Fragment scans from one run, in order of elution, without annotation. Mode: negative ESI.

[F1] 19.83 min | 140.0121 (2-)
strong (>30%): 78.959
medium (5-30%): 59.013 140.012

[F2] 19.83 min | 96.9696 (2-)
strong (>30%): 78.959
medium (5-30%): 96.970

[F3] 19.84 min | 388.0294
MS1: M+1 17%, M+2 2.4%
strong (>30%): 141.017 59.013 142.020
medium (5-30%): 60.017

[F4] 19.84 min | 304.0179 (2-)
strong (>30%): 140.012 78.959
medium (5-30%): 260.892 59.013

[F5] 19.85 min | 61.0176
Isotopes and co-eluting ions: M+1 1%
strong (>30%): 61.018

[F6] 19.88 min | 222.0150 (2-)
strong (>30%): 78.959 140.012

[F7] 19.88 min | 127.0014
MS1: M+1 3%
strong (>30%): 59.013
weak (<5%): 83.050

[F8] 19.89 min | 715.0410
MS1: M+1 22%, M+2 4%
strong (>30%): 141.017
medium (5-30%): 59.013 223.020

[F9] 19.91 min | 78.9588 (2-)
strong (>30%): 78.959

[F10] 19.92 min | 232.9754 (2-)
strong (>30%): 59.013
medium (5-30%): 188.986 203.124

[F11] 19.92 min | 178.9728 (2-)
strong (>30%): 96.970
medium (5-30%): 78.959

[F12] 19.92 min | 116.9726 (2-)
strong (>30%): 59.013 73.029
medium (5-30%): 116.973

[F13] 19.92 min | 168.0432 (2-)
strong (>30%): 78.959
medium (5-30%): 168.043

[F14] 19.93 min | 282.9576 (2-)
strong (>30%): 78.959 200.955 59.013
weak (<5%): 118.970

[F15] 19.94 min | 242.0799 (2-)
strong (>30%): 59.013 78.959 168.043

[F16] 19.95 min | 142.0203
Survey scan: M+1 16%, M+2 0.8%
strong (>30%): 59.013 60.017

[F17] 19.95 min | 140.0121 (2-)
strong (>30%): 78.959
medium (5-30%): 59.013 140.012

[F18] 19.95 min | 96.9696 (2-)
strong (>30%): 78.959
medium (5-30%): 96.970

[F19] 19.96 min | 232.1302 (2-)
strong (>30%): 202.120 145.098 158.130 59.013
medium (5-30%): 232.131 73.040

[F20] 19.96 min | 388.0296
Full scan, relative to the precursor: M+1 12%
strong (>30%): 141.017 59.013 142.020
medium (5-30%): 60.017

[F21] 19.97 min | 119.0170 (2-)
strong (>30%): 119.017 76.970
medium (5-30%): 94.981
weak (<5%): 101.006 59.013 117.001 60.974 137.028

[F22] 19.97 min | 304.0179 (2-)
strong (>30%): 140.012 78.959
medium (5-30%): 260.892 59.013

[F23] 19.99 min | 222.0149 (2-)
strong (>30%): 78.959 140.012

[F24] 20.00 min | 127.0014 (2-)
strong (>30%): 59.013
medium (5-30%): 83.050

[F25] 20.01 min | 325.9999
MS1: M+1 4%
strong (>30%): 78.959 184.960 243.997
medium (5-30%): 59.013 161.994 160.962 244.142
weak (<5%): 88.040

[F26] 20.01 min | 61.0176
strong (>30%): 61.018

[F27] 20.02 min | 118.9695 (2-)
strong (>30%): 76.970 94.981
medium (5-30%): 101.007 59.013 60.975 137.028 117.001

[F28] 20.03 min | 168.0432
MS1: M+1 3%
strong (>30%): 78.959
weak (<5%): 168.043

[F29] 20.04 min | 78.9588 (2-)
strong (>30%): 78.959

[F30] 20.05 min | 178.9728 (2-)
strong (>30%): 96.970
medium (5-30%): 78.959

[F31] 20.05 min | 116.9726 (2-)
strong (>30%): 59.013 73.029
medium (5-30%): 116.973 99.009

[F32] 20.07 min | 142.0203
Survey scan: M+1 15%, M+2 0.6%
strong (>30%): 59.013 60.017

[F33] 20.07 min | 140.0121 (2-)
strong (>30%): 78.959
medium (5-30%): 59.013 140.012

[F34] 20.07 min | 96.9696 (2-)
strong (>30%): 78.959
medium (5-30%): 96.970

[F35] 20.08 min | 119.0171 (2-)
strong (>30%): 119.017 76.970
medium (5-30%): 94.981
weak (<5%): 101.007 60.975 59.013 117.001 137.028

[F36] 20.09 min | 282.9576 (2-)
strong (>30%): 78.959 200.955 59.013

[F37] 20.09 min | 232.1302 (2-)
strong (>30%): 59.013 202.120 145.098 158.130
medium (5-30%): 232.130 73.040 187.989
weak (<5%): 78.959

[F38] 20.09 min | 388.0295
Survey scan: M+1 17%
strong (>30%): 141.017 59.013 142.020
medium (5-30%): 60.017

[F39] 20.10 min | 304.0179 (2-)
strong (>30%): 140.012 78.959
weak (<5%): 260.892 59.013

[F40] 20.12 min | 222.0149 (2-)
strong (>30%): 78.959 140.012

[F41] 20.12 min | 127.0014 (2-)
strong (>30%): 59.013
medium (5-30%): 83.050

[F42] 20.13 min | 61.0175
strong (>30%): 61.018

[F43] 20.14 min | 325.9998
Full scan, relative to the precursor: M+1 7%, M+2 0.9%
strong (>30%): 78.959 184.960 243.997
medium (5-30%): 59.013 161.994
weak (<5%): 160.962

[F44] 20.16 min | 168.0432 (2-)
strong (>30%): 78.959
medium (5-30%): 168.043

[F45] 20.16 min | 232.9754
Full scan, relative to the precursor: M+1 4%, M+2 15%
strong (>30%): 59.013
medium (5-30%): 188.986

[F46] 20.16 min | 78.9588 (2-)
strong (>30%): 78.959

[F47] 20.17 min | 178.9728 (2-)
strong (>30%): 96.970
medium (5-30%): 78.959

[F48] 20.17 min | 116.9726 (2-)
strong (>30%): 59.013 73.029
medium (5-30%): 116.973
weak (<5%): 99.009

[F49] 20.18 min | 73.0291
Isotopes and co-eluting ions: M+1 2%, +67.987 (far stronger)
strong (>30%): 73.029
weak (<5%): 59.913

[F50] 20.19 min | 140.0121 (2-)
strong (>30%): 78.959
medium (5-30%): 140.012 59.013

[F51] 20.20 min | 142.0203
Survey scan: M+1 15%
strong (>30%): 59.013 60.017

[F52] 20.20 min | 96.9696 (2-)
strong (>30%): 78.959
medium (5-30%): 96.970

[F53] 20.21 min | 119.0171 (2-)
strong (>30%): 119.017 76.970
medium (5-30%): 94.981
weak (<5%): 101.007 59.013 60.975 137.028

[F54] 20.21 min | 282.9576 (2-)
strong (>30%): 78.959 200.955 59.013
medium (5-30%): 118.970

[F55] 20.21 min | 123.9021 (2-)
strong (>30%): 123.902
weak (<5%): 79.957

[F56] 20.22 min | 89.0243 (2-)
strong (>30%): 89.024
medium (5-30%): 59.013
weak (<5%): 71.013 87.009 95.979 91.633 63.851 100.863 76.485 73.257

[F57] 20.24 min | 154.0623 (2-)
strong (>30%): 154.062
medium (5-30%): 93.046 137.036 78.959 110.072 136.052 72.009 81.046
weak (<5%): 108.057 67.030

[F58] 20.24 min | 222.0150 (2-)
strong (>30%): 78.959 140.012

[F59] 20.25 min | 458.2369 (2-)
strong (>30%): 384.200 184.109 367.174 309.168 74.024
medium (5-30%): 131.046 172.121 342.179 210.125 113.036

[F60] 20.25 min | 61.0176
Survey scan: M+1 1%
strong (>30%): 61.018

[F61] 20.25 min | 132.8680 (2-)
strong (>30%): 132.868
medium (5-30%): 115.004 71.013
weak (<5%): 72.993 89.024

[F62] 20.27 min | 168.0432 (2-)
strong (>30%): 78.959
medium (5-30%): 168.043

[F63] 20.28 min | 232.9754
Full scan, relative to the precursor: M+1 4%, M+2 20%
strong (>30%): 59.013
medium (5-30%): 188.986

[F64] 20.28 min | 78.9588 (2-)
strong (>30%): 78.959

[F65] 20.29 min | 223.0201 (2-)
strong (>30%): 59.013
medium (5-30%): 141.017 78.959

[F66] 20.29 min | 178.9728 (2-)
strong (>30%): 96.970
medium (5-30%): 78.959

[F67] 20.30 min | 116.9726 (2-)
strong (>30%): 73.029
medium (5-30%): 59.013 99.009 71.050

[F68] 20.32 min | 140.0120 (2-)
strong (>30%): 78.959
medium (5-30%): 140.012

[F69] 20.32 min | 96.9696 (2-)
strong (>30%): 78.959
medium (5-30%): 96.970

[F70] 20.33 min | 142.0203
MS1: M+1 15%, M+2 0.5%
strong (>30%): 59.013 60.017
medium (5-30%): 80.963

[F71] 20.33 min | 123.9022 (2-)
strong (>30%): 123.902
weak (<5%): 79.957

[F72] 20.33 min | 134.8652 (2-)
strong (>30%): 134.865
weak (<5%): 75.008 61.657

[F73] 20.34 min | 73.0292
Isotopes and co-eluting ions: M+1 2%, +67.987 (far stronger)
strong (>30%): 73.029
weak (<5%): 72.993

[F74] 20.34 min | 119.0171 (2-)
strong (>30%): 119.017 76.970
medium (5-30%): 94.981
weak (<5%): 101.006 60.975 117.001

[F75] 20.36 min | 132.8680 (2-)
strong (>30%): 132.868
medium (5-30%): 115.004 71.013
weak (<5%): 89.024 72.993

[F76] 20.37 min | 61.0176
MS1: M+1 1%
strong (>30%): 61.018

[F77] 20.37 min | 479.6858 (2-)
strong (>30%): 179.046 295.142 101.024 313.152 221.067 96.009
medium (5-30%): 119.035 89.024 115.088 71.013

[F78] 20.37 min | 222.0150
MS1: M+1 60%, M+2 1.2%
strong (>30%): 78.959 140.012

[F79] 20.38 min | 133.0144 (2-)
strong (>30%): 115.004 133.014 71.013
medium (5-30%): 72.993 89.024

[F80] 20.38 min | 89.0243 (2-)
strong (>30%): 89.024
weak (<5%): 59.013 102.769 102.383 105.125 63.708 71.745 106.944 55.906 75.128

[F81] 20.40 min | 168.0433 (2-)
strong (>30%): 78.959
weak (<5%): 168.043

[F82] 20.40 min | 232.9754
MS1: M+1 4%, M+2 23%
strong (>30%): 59.013
medium (5-30%): 188.986

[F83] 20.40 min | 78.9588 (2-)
strong (>30%): 78.959
weak (<5%): 62.964

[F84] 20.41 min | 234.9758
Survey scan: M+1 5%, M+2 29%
strong (>30%): 59.013
medium (5-30%): 131.973 175.963

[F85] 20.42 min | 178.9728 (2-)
strong (>30%): 96.970
medium (5-30%): 78.959

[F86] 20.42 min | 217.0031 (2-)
strong (>30%): 59.013 174.993
medium (5-30%): 88.040 217.004 96.970 173.149 89.044
weak (<5%): 187.109

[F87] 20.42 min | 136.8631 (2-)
strong (>30%): 136.863
weak (<5%): 92.977 59.013 78.959 93.035 94.981 93.046

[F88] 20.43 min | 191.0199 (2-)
strong (>30%): 111.009 87.009 85.029
medium (5-30%): 191.020 129.020 131.046
weak (<5%): 57.034 161.057 59.013

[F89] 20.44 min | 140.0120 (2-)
strong (>30%): 78.959
medium (5-30%): 140.012

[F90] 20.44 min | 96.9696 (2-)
strong (>30%): 78.959
medium (5-30%): 96.970

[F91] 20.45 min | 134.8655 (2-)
strong (>30%): 134.866
weak (<5%): 75.008

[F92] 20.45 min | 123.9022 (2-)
strong (>30%): 123.902
weak (<5%): 79.957

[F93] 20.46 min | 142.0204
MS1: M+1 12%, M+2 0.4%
strong (>30%): 60.017 59.013
medium (5-30%): 80.963
weak (<5%): 78.959

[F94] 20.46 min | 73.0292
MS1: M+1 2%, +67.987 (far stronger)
strong (>30%): 73.029
weak (<5%): 56.001 57.970

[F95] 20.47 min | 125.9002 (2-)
strong (>30%): 125.900
weak (<5%): 126.056

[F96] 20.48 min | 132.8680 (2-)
strong (>30%): 132.868 115.004
medium (5-30%): 71.013
weak (<5%): 72.993 89.024

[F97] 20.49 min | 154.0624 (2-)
strong (>30%): 154.062
medium (5-30%): 93.046 137.036 78.959 110.072 136.052 108.057
weak (<5%): 72.009 81.046 67.030

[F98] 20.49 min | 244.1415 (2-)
strong (>30%): 202.120 158.130 244.142
medium (5-30%): 87.056 131.083 173.105 227.115 183.125

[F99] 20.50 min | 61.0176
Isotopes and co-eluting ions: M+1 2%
strong (>30%): 61.018

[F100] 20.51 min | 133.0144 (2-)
strong (>30%): 115.004 133.014 71.013
medium (5-30%): 72.993 89.024

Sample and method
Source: Mus musculus
Instrument: Thermo Exactive Plus Orbitrap
Run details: method: HILIC, negative mode; time: 9 h; genotype: wild type; material: bone marrow-derived macrophages; treatment: cystine starvation; chromatography: HILIC; XBridge BEH Amide (150 x 2.1mm, 2.5um)
Data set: Innate immune and metabolic signaling retain damaged mitochondria at cell membranes for mitoxyperilysis
